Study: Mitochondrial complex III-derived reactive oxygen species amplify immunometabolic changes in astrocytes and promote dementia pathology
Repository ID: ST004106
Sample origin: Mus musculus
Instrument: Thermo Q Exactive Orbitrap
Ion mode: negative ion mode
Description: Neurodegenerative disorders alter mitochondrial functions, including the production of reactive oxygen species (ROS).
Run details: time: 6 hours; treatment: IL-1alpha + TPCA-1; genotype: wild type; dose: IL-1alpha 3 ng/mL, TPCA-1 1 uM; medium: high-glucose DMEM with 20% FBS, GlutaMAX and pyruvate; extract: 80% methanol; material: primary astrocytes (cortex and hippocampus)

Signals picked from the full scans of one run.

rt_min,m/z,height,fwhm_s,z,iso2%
11.71,99.045,1.3e5,30,-,-
11.71,309.018,1.1e5,11,-,-
11.71,265.067,9.8e4,10,-,-
11.71,309.031,9.7e4,10,-,-
11.71,442.069,8.9e4,9,-,-
11.71,421.024,8.7e4,11,-,-
11.71,303.023,8.1e4,10,-,-
11.71,115.921,7.3e4,15,-,-
11.71,213.017,6.4e4,19,-,-
11.71,139.051,6.2e4,49,-,-
11.71,282.944,6.0e4,6,-,-
11.71,265.992,5.3e4,10,-,-
11.71,285.979,4.6e4,6,-,-
11.71,483.077,4.6e4,10,-,-
11.71,442.056,4.3e4,5,-,-
11.71,385.014,4.0e4,5,-,-
11.71,115.023,3.6e4,15,-,-
11.71,289.025,3.5e4,5,-,-
11.71,235.953,3.1e4,12,-,-
11.71,326.906,2.8e4,6,-,-
11.71,101.036,2.7e4,8,-,-
11.74,305.995,1.6e5,16,-,-
11.74,272.883,9.8e4,45,-,-
11.74,383.972,8.9e4,12,-,-
11.74,115.051,4.5e4,42,-,-
11.74,130.015,3.9e4,31,-,-
11.76,145.051,2.5e5,91,-,-
11.76,214.033,1.4e5,17,-,-
11.76,157.050,1.3e5,27,-,-
11.76,132.071,1.2e5,15,-,-
11.76,126.031,1.2e5,10,-,-
11.76,248.077,1.1e5,12,-,-
11.76,173.045,5.6e4,41,-,-
11.76,187.010,4.9e4,11,-,-
11.76,132.013,4.3e4,15,-,-
11.76,345.008,4.1e4,7,-,-
11.76,112.052,4.0e4,10,-,-
11.78,189.989,2.7e5,16,-,-
11.78,191.986,9.0e4,15,-,-
11.78,407.010,7.8e4,10,-,-
11.78,189.976,7.5e4,13,-,-
11.78,151.040,6.6e4,73,-,-
11.78,211.971,5.8e4,13,-,-
11.78,180.066,3.9e4,7,-,-
11.78,172.061,3.9e4,16,-,-
11.78,172.098,3.6e4,10,-,-
11.80,121.029,3.8e5,406,1,-
11.80,185.056,1.9e5,16,-,-
11.80,428.057,1.9e5,11,1,-
11.80,236.015,9.2e4,15,-,-
11.80,372.963,6.9e4,11,-,-
11.80,390.071,6.3e4,12,-,-
11.80,447.003,4.7e4,11,-,-
11.80,251.976,4.6e4,11,-,-
11.80,602.103,4.5e4,7,-,-
11.80,317.047,4.2e4,6,-,-
11.80,168.944,4.0e4,6,-,-
11.80,378.026,3.6e4,7,-,-
11.80,248.043,3.0e4,6,-,-
11.80,133.040,2.7e4,5,-,-
11.82,203.023,3.4e5,75,-,-
11.82,214.021,2.1e5,16,-,-
11.82,243.062,1.8e5,13,-,-
11.82,317.060,1.6e5,9,-,-
11.82,195.906,1.5e5,39,-,-
11.82,580.121,1.4e5,13,-,-
11.82,547.083,1.3e5,9,-,-
11.82,342.995,1.0e5,17,-,-
11.82,246.062,9.0e4,10,-,-
11.82,199.170,7.7e4,45,-,-
11.82,392.997,6.3e4,11,-,-
11.82,461.084,6.0e4,22,-,-
11.82,192.911,6.0e4,37,-,-
11.82,569.064,5.7e4,10,-,-
11.82,101.061,5.5e4,80,-,-
11.82,192.988,5.4e4,12,-,-
11.82,458.068,5.1e4,9,-,-
11.82,296.023,4.9e4,13,-,-
11.82,116.043,3.9e4,21,-,-
11.84,165.019,3.9e5,21,-,-
11.84,83.025,1.6e5,99,-,-
11.84,330.997,1.1e5,9,-,-
11.84,184.022,8.2e4,13,-,-
11.84,449.092,6.7e4,7,-,-
11.84,355.028,5.4e4,7,-,-
11.84,225.049,4.8e4,7,-,-
11.84,89.036,4.5e4,12,-,-
11.84,143.046,4.0e4,45,-,-
11.84,469.131,3.9e4,6,-,-
11.84,128.040,3.8e4,23,-,-
11.84,213.051,3.7e4,18,-,-
11.84,163.039,3.3e4,18,-,-
11.86,291.048,3.9e5,13,1,-
11.86,175.047,3.3e5,16,-,-
11.86,343.991,2.4e5,20,1,-
11.86,221.024,1.7e5,80,-,-
11.86,355.041,1.6e5,9,-,-
11.86,295.031,1.1e5,10,-,-
11.86,170.833,8.4e4,12,-,-
11.86,436.085,4.0e4,7,-,-
